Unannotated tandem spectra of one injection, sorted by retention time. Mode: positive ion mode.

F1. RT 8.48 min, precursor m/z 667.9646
mz:
117.058 117.095 175.136 233.177 389.218 389.251 447.258 447.291 505.297 563.341 641.932 664.763 665.096 665.433
RA:
395 999 683 318 290 443 467 304 337 388 289 615 471 359

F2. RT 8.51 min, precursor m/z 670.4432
mz:
117.059 117.095 175.137 233.177 313.201 389.217 389.250 447.258 447.289 505.302 621.383 641.434 641.935 670.438
RA:
27 55 38 25 24 39 29 40 32 30 26 33 33 999

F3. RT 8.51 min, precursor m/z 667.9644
mz:
117.058 117.095 175.135 233.177 389.216 447.257 505.298 563.344 641.435 664.450 664.762 665.099 665.429 665.767
RA:
481 781 709 455 320 341 450 371 477 294 999 907 730 377

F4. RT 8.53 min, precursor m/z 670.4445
mz:
117.060 117.095 175.138 313.202 331.212 389.219 389.255 447.288 505.298 563.344 621.392 641.438 641.940 670.441
RA:
34 85 55 25 25 35 41 28 42 31 34 41 40 999

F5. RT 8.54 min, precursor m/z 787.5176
mz:
99.086 117.095 157.107 157.127 175.137 186.128 233.179 333.155 389.254 447.297 565.320 681.402 739.449 787.514
RA:
31 94 44 32 82 53 45 33 38 41 36 34 36 999

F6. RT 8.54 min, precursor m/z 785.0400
mz:
99.084 103.044 115.080 117.095 157.109 175.137 186.128 233.179 505.337 623.364 739.444 781.023 781.523 782.028
RA:
214 245 214 999 373 671 319 428 227 229 270 230 456 239

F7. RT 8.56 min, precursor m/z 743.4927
mz:
99.085 117.095 157.109 175.136 186.128 233.178 389.253 447.293 505.335 535.308 593.346 651.394 709.434 743.487
RA:
30 77 32 65 47 37 46 46 37 34 35 31 46 999

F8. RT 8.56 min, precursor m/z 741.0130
mz:
87.049 103.044 115.079 117.095 157.109 157.125 175.136 233.178 389.253 419.225 447.292 535.311 651.393 709.436
RA:
239 248 256 999 260 322 840 409 297 251 311 245 246 291

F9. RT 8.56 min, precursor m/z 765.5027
mz:
99.085 103.044 117.095 175.137 186.128 233.177 389.253 405.211 447.296 505.340 637.379 695.422 753.462 765.501
RA:
31 34 91 73 37 51 46 32 44 34 37 37 42 999

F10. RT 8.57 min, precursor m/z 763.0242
mz:
115.079 117.096 157.127 175.137 186.128 233.178 389.252 447.295 521.296 579.335 637.373 695.422 753.461 759.513
RA:
245 999 293 979 369 454 389 308 246 261 281 341 342 386

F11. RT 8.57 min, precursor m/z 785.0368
mz:
87.050 99.085 115.078 117.096 157.108 157.126 175.136 186.127 233.179 505.336 781.028 781.528 782.029 782.534
RA:
114 148 109 345 146 164 313 102 199 100 367 999 391 170

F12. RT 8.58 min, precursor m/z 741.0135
mz:
99.084 117.095 157.109 157.126 175.136 186.128 233.178 389.253 447.293 477.266 505.339 593.352 651.402 709.437
RA:
297 999 242 337 690 250 356 392 364 248 280 237 248 336

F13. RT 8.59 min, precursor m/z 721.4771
mz:
103.043 117.095 157.127 175.137 186.127 233.179 375.201 389.257 433.242 447.292 491.282 607.368 665.416 721.473
RA:
31 90 35 75 42 42 32 45 34 33 38 32 32 999

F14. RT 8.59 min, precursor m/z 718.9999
mz:
99.085 103.044 117.095 157.107 157.127 175.136 233.179 389.252 433.240 447.294 491.285 549.326 607.367 665.410
RA:
248 228 999 260 306 585 382 295 258 262 243 234 228 255

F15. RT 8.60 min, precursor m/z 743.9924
mz:
117.095 157.107 175.137 186.128 233.178 331.212 389.253 419.229 447.295 477.268 505.337 593.351 709.434 743.990
RA:
108 55 103 66 46 40 75 43 72 41 45 42 50 999

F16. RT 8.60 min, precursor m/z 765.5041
mz:
99.086 103.043 117.096 175.135 186.128 233.180 389.252 405.216 447.295 579.339 637.376 695.418 753.460 765.500
RA:
54 40 136 130 50 44 45 38 48 50 39 54 52 999

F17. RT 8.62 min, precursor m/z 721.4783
mz:
99.085 103.043 117.095 157.126 175.137 186.127 233.178 389.252 433.242 447.292 505.336 607.367 665.407 721.474
RA:
28 33 72 29 64 38 32 46 25 37 25 40 29 999

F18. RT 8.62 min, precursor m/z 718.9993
mz:
103.044 115.081 117.095 157.124 175.137 233.180 313.199 389.252 433.247 447.294 491.285 549.321 607.371 665.411
RA:
370 329 999 239 962 409 240 348 347 364 272 303 275 340

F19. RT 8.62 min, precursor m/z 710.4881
mz:
103.043 115.081 117.096 133.090 157.126 175.136 233.179 433.243 491.283 607.366 665.407 707.466 707.980 708.466
RA:
402 319 686 382 338 999 408 375 402 338 393 560 374 314

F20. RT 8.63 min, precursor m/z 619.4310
mz:
87.049 89.063 117.095 133.089 175.137 177.116 233.176 313.201 331.211 389.252 447.295 563.378 597.343 616.397
RA:
275 347 999 470 804 483 283 281 259 616 681 347 361 345

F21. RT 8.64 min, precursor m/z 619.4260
mz:
99.084 115.080 117.096 133.090 175.137 233.179 313.201 389.254 447.296 481.261 505.337 539.307 563.380 597.349
RA:
380 272 999 401 639 263 285 561 704 358 330 252 233 225

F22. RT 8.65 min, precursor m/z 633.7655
mz:
115.080 117.095 157.127 175.137 233.178 255.158 313.201 331.210 389.252 447.297 505.335 525.287 563.379 621.417
RA:
285 827 264 522 292 215 276 339 652 999 725 226 498 430

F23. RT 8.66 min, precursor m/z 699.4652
mz:
117.095 157.128 175.137 233.177 389.218 389.251 447.261 447.293 505.300 505.332 563.340 670.461 679.427 699.461
RA:
66 29 63 36 30 30 29 32 36 34 34 33 36 999

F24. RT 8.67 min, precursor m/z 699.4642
mz:
99.085 117.095 175.136 186.127 233.179 389.217 389.249 447.264 505.301 505.329 563.343 621.383 679.426 699.460
RA:
26 68 52 32 26 30 51 47 30 30 37 30 33 999

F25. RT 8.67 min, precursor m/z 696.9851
mz:
89.065 99.085 115.079 117.058 117.095 157.125 175.137 233.178 389.214 389.251 447.258 505.308 563.342 679.424
RA:
265 349 329 334 999 384 791 582 268 296 280 336 449 389

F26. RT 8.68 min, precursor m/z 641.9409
mz:
117.096 157.124 175.136 313.201 331.211 371.244 389.254 447.294 505.338 563.372 621.421 640.071 640.425 641.939
RA:
143 58 110 54 65 52 140 131 125 66 116 51 173 999

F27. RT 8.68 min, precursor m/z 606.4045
mz:
117.095 133.090 175.136 331.213 389.253 433.267 437.237 447.296 462.284 491.304 505.333 553.323 563.379 606.397
RA:
193 66 91 58 112 56 82 154 56 79 115 66 88 999

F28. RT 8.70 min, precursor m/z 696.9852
mz:
99.085 117.059 117.095 157.110 175.137 233.179 389.215 389.251 447.257 447.293 505.299 621.389 670.459 693.471
RA:
370 463 999 430 945 480 397 420 563 578 424 405 409 399

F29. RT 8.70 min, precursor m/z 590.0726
mz:
87.050 117.096 175.138 177.117 313.199 331.213 371.240 389.251 393.210 447.296 451.251 505.333 509.296 567.334
RA:
346 965 622 311 498 361 399 999 361 668 352 636 323 585

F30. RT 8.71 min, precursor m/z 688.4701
mz:
87.049 115.079 117.060 117.095 157.126 175.137 233.176 389.219 447.259 505.296 679.421 684.777 685.113 685.450
RA:
300 319 343 781 501 999 491 315 475 404 395 715 570 600

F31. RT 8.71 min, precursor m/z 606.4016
mz:
115.081 117.096 133.090 175.136 313.198 331.213 371.243 389.252 447.294 505.336 520.330 563.377 603.409 606.396
RA:
79 111 91 157 72 81 70 144 123 140 75 102 114 999

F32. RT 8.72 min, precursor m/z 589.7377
mz:
115.081 117.096 133.091 175.137 233.177 313.199 331.210 371.235 389.254 393.209 447.291 505.335 567.338 587.551
RA:
566 790 358 727 330 388 423 440 999 469 889 747 492 330

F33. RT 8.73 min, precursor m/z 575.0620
mz:
99.086 117.096 175.136 233.177 313.200 331.214 349.184 371.242 389.252 447.292 465.265 505.338 523.312 563.375
RA:
334 679 446 291 248 290 606 232 999 852 278 531 338 390

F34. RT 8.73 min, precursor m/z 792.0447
mz:
115.079 117.095 157.107 157.126 175.136 186.127 233.177 313.201 389.254 447.293 637.378 695.419 753.463 788.533
RA:
312 999 318 404 920 377 469 318 404 325 346 293 346 302

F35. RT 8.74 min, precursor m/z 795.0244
mz:
103.044 117.096 157.108 157.125 175.136 186.127 233.177 389.253 447.294 579.339 637.377 695.421 753.468 795.023
RA:
41 94 44 43 101 61 47 65 60 43 45 51 52 999

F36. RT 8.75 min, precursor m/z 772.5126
mz:
117.095 175.136 186.128 233.177 389.253 419.227 447.293 477.271 505.334 535.308 651.395 709.435 767.480 772.507
RA:
85 66 43 43 47 30 45 34 30 30 39 36 39 999

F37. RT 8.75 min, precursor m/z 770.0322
mz:
99.085 103.044 117.095 157.110 157.126 175.136 186.128 233.177 313.201 389.252 447.294 651.389 709.432 767.481
RA:
317 337 999 263 458 763 254 445 241 370 423 351 325 386

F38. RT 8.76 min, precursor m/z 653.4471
mz:
87.049 89.064 99.085 117.096 133.089 157.125 175.136 177.116 233.180 389.251 447.288 595.389 650.083 651.427
RA:
465 466 283 999 709 380 729 344 246 460 485 273 343 242

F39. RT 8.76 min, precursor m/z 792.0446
mz:
87.049 115.080 117.095 157.126 175.136 233.178 389.253 447.289 463.254 579.333 753.455 788.028 788.532 789.032
RA:
276 261 999 394 906 429 307 370 224 297 239 523 996 354

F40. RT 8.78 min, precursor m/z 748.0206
mz:
103.043 117.096 157.108 157.126 175.136 186.127 233.177 447.293 549.327 665.410 744.844 745.180 745.515 745.854
RA:
281 760 268 284 504 268 363 266 271 287 598 999 638 308

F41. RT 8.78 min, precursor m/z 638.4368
mz:
89.065 117.095 133.090 144.080 157.125 175.136 177.114 233.177 377.218 389.250 447.289 505.331 563.372 635.413
RA:
304 999 659 361 352 817 356 653 277 524 474 356 330 514

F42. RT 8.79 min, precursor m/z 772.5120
mz:
103.044 115.081 117.095 157.108 175.135 186.127 233.177 389.255 447.294 593.350 651.392 709.432 767.472 772.507
RA:
40 40 103 39 86 46 54 55 51 45 43 41 40 999

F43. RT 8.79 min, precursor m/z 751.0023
mz:
117.095 175.136 233.176 389.252 433.241 447.291 491.286 549.327 607.366 723.452 747.483 747.819 748.153 750.995
RA:
78 72 41 51 39 49 41 39 45 42 74 92 70 999

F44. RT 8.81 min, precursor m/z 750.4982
mz:
117.095 175.137 233.177 389.253 433.243 447.293 549.325 607.371 723.447 747.485 747.818 748.152 748.486 750.494
RA:
90 66 45 38 36 44 33 34 33 75 80 72 50 999

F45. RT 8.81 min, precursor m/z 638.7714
mz:
89.065 117.094 133.090 175.137 233.179 313.201 331.210 389.252 447.296 481.264 505.335 539.306 563.377 597.345
RA:
425 999 670 853 543 446 483 872 916 465 927 514 598 476

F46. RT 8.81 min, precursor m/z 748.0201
mz:
99.085 115.079 117.094 175.137 186.126 233.176 331.210 389.254 447.292 549.325 744.845 745.179 745.513 745.851
RA:
272 193 503 571 183 302 174 190 193 190 944 999 638 348

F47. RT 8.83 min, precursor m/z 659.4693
mz:
87.049 99.085 115.079 117.095 157.128 175.138 233.178 331.211 389.254 447.295 505.334 563.376 621.425 640.085
RA:
281 221 365 999 370 719 207 252 606 630 430 498 261 202

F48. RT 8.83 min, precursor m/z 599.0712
mz:
117.096 175.136 313.197 331.211 363.166 389.253 447.299 479.258 505.339 563.376 596.059 596.394 596.729 597.065
RA:
335 233 155 161 155 364 270 149 257 139 999 996 467 235

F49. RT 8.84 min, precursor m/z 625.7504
mz:
117.096 133.089 175.137 233.178 313.200 331.210 389.252 433.264 447.294 505.339 563.380 611.361 621.417 625.745
RA:
155 85 119 67 64 58 138 59 155 112 97 100 78 999

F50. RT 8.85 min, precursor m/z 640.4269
mz:
99.085 117.095 175.139 313.199 331.212 389.253 426.252 447.294 505.339 539.307 563.379 597.344 621.421 640.421
RA:
61 187 106 66 95 165 60 186 160 67 98 92 88 999

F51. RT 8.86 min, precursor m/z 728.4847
mz:
117.059 117.096 157.126 175.137 233.177 389.252 447.261 447.294 505.298 505.333 563.346 621.385 679.426 728.483
RA:
35 95 33 52 33 45 39 59 36 33 35 34 36 999

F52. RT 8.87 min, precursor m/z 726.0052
mz:
99.086 115.080 117.095 157.126 175.137 233.178 389.215 389.254 447.258 447.288 505.302 563.347 621.388 679.432
RA:
309 348 999 416 941 519 321 474 371 271 471 326 257 380

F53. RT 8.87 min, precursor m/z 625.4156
mz:
115.080 117.096 175.136 313.202 389.254 433.264 437.237 447.294 505.336 553.322 563.379 611.367 622.031 625.410
RA:
63 147 108 62 129 63 71 145 97 65 92 132 130 999

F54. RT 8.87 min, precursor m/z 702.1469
mz:
87.050 89.065 99.086 115.078 117.097 133.090 157.127 166.095 175.136 177.117 477.299 699.463 699.977 700.474
RA:
229 364 439 220 645 629 350 246 501 382 213 999 502 351

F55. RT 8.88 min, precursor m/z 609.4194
mz:
87.049 99.084 117.095 133.089 175.136 313.200 371.237 389.253 393.212 440.269 447.292 505.338 563.373 567.336
RA:
316 280 999 413 468 303 307 779 410 293 643 488 375 500

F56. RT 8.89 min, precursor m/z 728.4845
mz:
117.096 157.107 175.136 233.178 389.214 389.252 447.292 505.298 505.333 563.339 563.373 621.388 679.433 728.482
RA:
82 32 62 37 39 43 56 34 40 42 41 44 32 999

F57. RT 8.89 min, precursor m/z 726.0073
mz:
99.085 108.090 117.059 117.096 157.109 157.126 175.136 233.177 389.216 389.252 447.258 447.295 505.333 722.493
RA:
292 250 368 999 260 299 765 426 246 395 303 313 262 575

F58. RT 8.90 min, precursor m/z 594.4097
mz:
99.085 115.080 117.095 133.090 175.136 233.176 313.200 331.208 389.250 407.230 447.293 505.335 563.377 581.352
RA:
308 317 999 400 497 409 386 345 678 318 877 498 403 402

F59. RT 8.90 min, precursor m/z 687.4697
mz:
87.049 89.065 99.085 115.079 117.095 133.089 144.081 157.125 175.136 177.116 349.187 389.253 507.316 684.442
RA:
336 330 412 256 999 854 394 306 985 519 350 282 281 461

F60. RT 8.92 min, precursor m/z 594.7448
mz:
99.086 117.095 133.091 157.126 175.137 233.176 331.209 349.186 389.254 447.293 505.333 523.313 563.379 581.353
RA:
297 999 490 346 503 343 388 422 912 912 571 372 380 450

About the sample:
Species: Mus musculus
MS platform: impact
Sample: time: day 21 post-infection; infection phase: post; extract: 50% methanol; material: feces; health: healthy; method: LC-MS C18 positive ESI, maXis Impact; treatment: uninfected control; latitude and longitude as deposited: 32.84 N, 117.26 W
